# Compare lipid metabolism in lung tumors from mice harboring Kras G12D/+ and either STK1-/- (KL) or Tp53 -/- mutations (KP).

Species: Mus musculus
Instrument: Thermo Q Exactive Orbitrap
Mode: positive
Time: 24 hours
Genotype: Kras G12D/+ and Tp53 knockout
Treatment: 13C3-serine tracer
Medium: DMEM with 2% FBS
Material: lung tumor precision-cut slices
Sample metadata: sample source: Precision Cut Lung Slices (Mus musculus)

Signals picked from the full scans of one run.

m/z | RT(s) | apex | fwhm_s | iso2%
1566.122 | 690 | 1.1e6 | 5 | -
748.584 | 690 | 7.0e5 | 6 | -
1421.105 | 691 | 6.1e6 | 3 | 41
636.496 | 691 | 5.1e6 | 6 | -
681.523 | 691 | 3.7e6 | 5 | -
873.585 | 691 | 3.2e6 | 5 | -
831.590 | 691 | 7.5e5 | 5 | -
676.490 | 691 | 7.3e5 | 7 | -
1581.138 | 691 | 7.2e5 | 3 | -
613.555 | 691 | 3.1e6 | 5 | -
1441.073 | 691 | 2.1e6 | 4 | 50
741.530 | 691 | 1.5e6 | 4 | -
870.600 | 691 | 1.4e6 | 6 | -
715.613 | 691 | 1.3e6 | 5 | -
1339.064 | 691 | 1.2e6 | 3 | -
1590.127 | 691 | 1.2e6 | 6 | 94
961.540 | 691 | 1.1e6 | 4 | -
864.639 | 691 | 9.8e5 | 4 | -
1758.428 | 692 | 1.8e6 | 2 | -
776.580 | 692 | 1.8e6 | 7 | -
1419.087 | 692 | 1.2e6 | 7 | -
688.492 | 692 | 9.6e5 | 10 | -
1511.137 | 692 | 7.8e6 | 4 | 34
579.534 | 692 | 6.6e6 | 9 | -
1557.136 | 692 | 2.7e6 | 4 | 75
751.549 | 692 | 1.1e6 | 5 | -
1364.096 | 692 | 1.1e6 | 2 | -
717.622 | 692 | 8.7e5 | 4 | -
685.566 | 692 | 8.2e5 | 6 | -
1447.122 | 692 | 7.0e5 | 4 | -
712.527 | 693 | 1.9e6 | 5 | -
768.574 | 693 | 1.8e6 | 6 | -
708.586 | 693 | 1.3e6 | 5 | -
1429.128 | 693 | 8.9e5 | 3 | -
1611.119 | 693 | 7.3e5 | 4 | -
1533.137 | 693 | 2.5e6 | 3 | 55
793.557 | 693 | 2.1e6 | 3 | -
762.543 | 693 | 1.6e6 | 5 | -
836.522 | 693 | 8.6e5 | 4 | -
882.606 | 694 | 8.3e6 | 4 | 14
865.579 | 694 | 6.7e6 | 7 | 21
1560.100 | 694 | 3.4e6 | 4 | 49
1517.110 | 694 | 2.8e6 | 6 | 35
833.653 | 694 | 1.4e6 | 13 | -
797.581 | 694 | 1.0e6 | 7 | -
1396.075 | 694 | 8.4e5 | 9 | -
1424.068 | 694 | 2.6e6 | 5 | 37
810.600 | 694 | 1.6e6 | 4 | -
1427.118 | 694 | 1.4e6 | 4 | -
1444.035 | 694 | 1.1e6 | 6 | -
1367.059 | 694 | 1.1e6 | 3 | -
1421.041 | 694 | 1.0e6 | 3 | -
827.632 | 694 | 9.1e5 | 5 | -
817.569 | 695 | 3.4e6 | 8 | -
520.508 | 695 | 2.9e6 | 5 | -
731.621 | 695 | 2.4e6 | 6 | 68
744.494 | 695 | 1.1e6 | 6 | -
1493.124 | 695 | 1.0e6 | 8 | -
1466.097 | 695 | 8.6e5 | 4 | -
717.574 | 695 | 5.7e6 | 5 | -
715.566 | 695 | 3.3e6 | 7 | -
1571.109 | 695 | 1.3e6 | 6 | -
889.517 | 695 | 7.7e5 | 6 | -
915.595 | 696 | 6.8e6 | 6 | 16
815.562 | 696 | 5.7e6 | 10 | -
1436.069 | 696 | 5.4e6 | 6 | -
718.577 | 696 | 4.5e6 | 6 | -
812.522 | 696 | 4.4e6 | 6 | -
716.571 | 696 | 4.4e6 | 6 | -
723.594 | 696 | 4.4e6 | 6 | 48
714.563 | 696 | 3.5e6 | 6 | -
729.614 | 696 | 2.8e6 | 5 | -
727.607 | 696 | 2.5e6 | 5 | -
1621.126 | 696 | 1.6e6 | 4 | -
689.532 | 696 | 1.6e6 | 13 | -
735.635 | 696 | 1.5e6 | 3 | -
1518.071 | 696 | 9.9e5 | 6 | -
538.519 | 696 | 9.3e5 | 6 | -
772.547 | 696 | 7.1e5 | 5 | -
719.580 | 696 | 5.2e6 | 6 | 98
713.560 | 696 | 2.7e6 | 5 | -
888.013 | 696 | 2.6e6 | 7 | -
1424.111 | 696 | 1.3e6 | 10 | -
1594.099 | 696 | 7.6e5 | 4 | -
798.565 | 696 | 7.2e5 | 6 | -
1263.830 | 697 | 1.7e6 | 8 | 48
1775.018 | 697 | 1.4e6 | 7 | 85
1521.091 | 697 | 1.1e6 | 5 | -
802.560 | 697 | 8.6e5 | 7 | -
1450.085 | 697 | 6.5e6 | 4 | 53
1474.084 | 697 | 3.7e6 | 5 | -
512.197 | 697 | 3.0e6 | 8 | -
734.570 | 697 | 2.5e6 | 4 | -
814.984 | 697 | 2.3e6 | 6 | -
1444.075 | 697 | 1.4e6 | 5 | -
764.543 | 697 | 1.2e6 | 5 | -
1528.058 | 697 | 1.2e6 | 3 | -
1510.140 | 697 | 1.1e6 | 7 | -
1494.052 | 697 | 1.1e6 | 4 | -
670.480 | 697 | 1.0e6 | 6 | -
1602.093 | 697 | 9.2e5 | 5 | -
828.551 | 697 | 7.9e5 | 6 | -
1705.147 | 697 | 7.8e5 | 4 | -
720.495 | 698 | 6.2e6 | 6 | -
795.593 | 698 | 4.1e6 | 6 | -
777.564 | 698 | 4.0e6 | 6 | 13
888.515 | 698 | 2.7e6 | 6 | -
816.563 | 698 | 1.9e6 | 4 | -
1483.093 | 698 | 1.8e6 | 4 | -
676.528 | 698 | 1.2e6 | 4 | -
929.817 | 698 | 9.3e5 | 5 | -
523.472 | 698 | 8.7e5 | 4 | -
1596.120 | 698 | 7.3e5 | 5 | 106
1604.107 | 698 | 7.1e5 | 5 | -
860.314 | 699 | 1.3e6 | 5 | -
1613.133 | 699 | 1.2e6 | 3 | -
1283.292 | 699 | 9.4e5 | 6 | -
664.491 | 699 | 7.0e6 | 5 | -
704.523 | 699 | 2.1e6 | 4 | -
1628.961 | 699 | 2.0e6 | 4 | 49
1567.116 | 699 | 1.2e6 | 3 | -
838.597 | 699 | 1.2e6 | 10 | -
608.560 | 699 | 1.2e6 | 4 | -
862.785 | 699 | 1.1e6 | 4 | -
1550.117 | 699 | 9.7e5 | 3 | -
1486.141 | 699 | 8.2e5 | 3 | -
657.235 | 700 | 5.7e6 | 6 | -
815.485 | 700 | 2.6e6 | 7 | -
726.507 | 700 | 2.5e6 | 5 | -
880.586 | 700 | 2.1e6 | 5 | -
972.734 | 700 | 2.1e6 | 6 | -
1588.131 | 700 | 2.1e6 | 4 | -
926.809 | 700 | 1.9e6 | 4 | -
864.574 | 700 | 1.4e6 | 5 | -
1501.104 | 700 | 1.2e6 | 8 | -
1402.027 | 700 | 1.0e6 | 4 | -
1603.098 | 700 | 9.1e5 | 4 | -
551.503 | 700 | 9.1e5 | 4 | -
1580.112 | 700 | 5.8e6 | 6 | 71
690.544 | 700 | 5.0e6 | 6 | -
702.506 | 700 | 2.0e6 | 4 | -
788.559 | 700 | 2.0e6 | 6 | -
857.637 | 700 | 1.5e6 | 7 | -
802.595 | 700 | 1.3e6 | 4 | -
774.563 | 700 | 1.3e6 | 4 | -
856.774 | 700 | 9.0e5 | 9 | -
701.560 | 700 | 8.8e5 | 5 | -
1175.814 | 700 | 7.8e5 | 4 | -
1283.794 | 700 | 7.6e5 | 3 | -
631.566 | 701 | 5.7e6 | 5 | 9
908.622 | 701 | 2.8e6 | 5 | -
891.595 | 701 | 2.5e6 | 5 | -
678.543 | 701 | 1.9e6 | 5 | -
1563.119 | 701 | 1.6e6 | 9 | -
798.600 | 701 | 1.5e6 | 4 | -
1554.073 | 701 | 1.3e6 | 3 | -
762.506 | 701 | 1.2e6 | 7 | -
815.987 | 701 | 1.2e6 | 7 | -
542.541 | 701 | 9.8e5 | 4 | -
906.820 | 701 | 7.3e5 | 7 | -
714.542 | 701 | 6.4e6 | 7 | -
716.559 | 701 | 4.7e6 | 10 | -
837.595 | 701 | 3.0e6 | 6 | -
818.569 | 701 | 2.7e6 | 5 | -
881.590 | 701 | 1.0e6 | 4 | -
1518.129 | 701 | 1.0e6 | 3 | -
822.583 | 701 | 9.0e5 | 5 | -
737.640 | 701 | 8.8e5 | 7 | -
1530.073 | 701 | 7.7e5 | 3 | -
977.827 | 701 | 7.5e5 | 5 | -
1435.122 | 702 | 3.8e6 | 6 | -
1476.098 | 702 | 2.2e6 | 5 | 49
672.495 | 702 | 2.0e6 | 4 | -
524.530 | 702 | 1.3e6 | 4 | -
1472.103 | 702 | 1.0e6 | 3 | -
816.555 | 702 | 9.8e5 | 4 | -
1487.049 | 702 | 9.6e5 | 4 | -
1462.138 | 702 | 9.2e5 | 4 | -
827.616 | 702 | 8.8e5 | 3 | -
772.512 | 702 | 7.1e5 | 4 | -
1428.042 | 702 | 3.2e6 | 4 | -
746.600 | 702 | 1.6e6 | 7 | -
909.625 | 702 | 1.4e6 | 6 | -
1470.052 | 702 | 9.3e5 | 5 | -
833.636 | 702 | 9.0e5 | 4 | -
1542.122 | 702 | 9.0e5 | 6 | -
741.581 | 702 | 8.9e5 | 4 | -
1574.126 | 702 | 8.3e5 | 6 | -
841.577 | 703 | 6.7e6 | 12 | -
843.584 | 703 | 5.1e6 | 10 | -
717.563 | 703 | 2.3e6 | 10 | -
1446.088 | 703 | 1.6e6 | 10 | -
738.571 | 703 | 1.1e6 | 3 | -
1473.068 | 703 | 2.2e6 | 4 | -
815.552 | 703 | 2.0e6 | 3 | -
1448.102 | 703 | 1.6e6 | 8 | -
1461.137 | 703 | 1.2e6 | 3 | -
751.617 | 703 | 1.2e6 | 4 | -
1466.909 | 703 | 1.0e6 | 2 | -
1544.087 | 703 | 9.2e5 | 7 | -
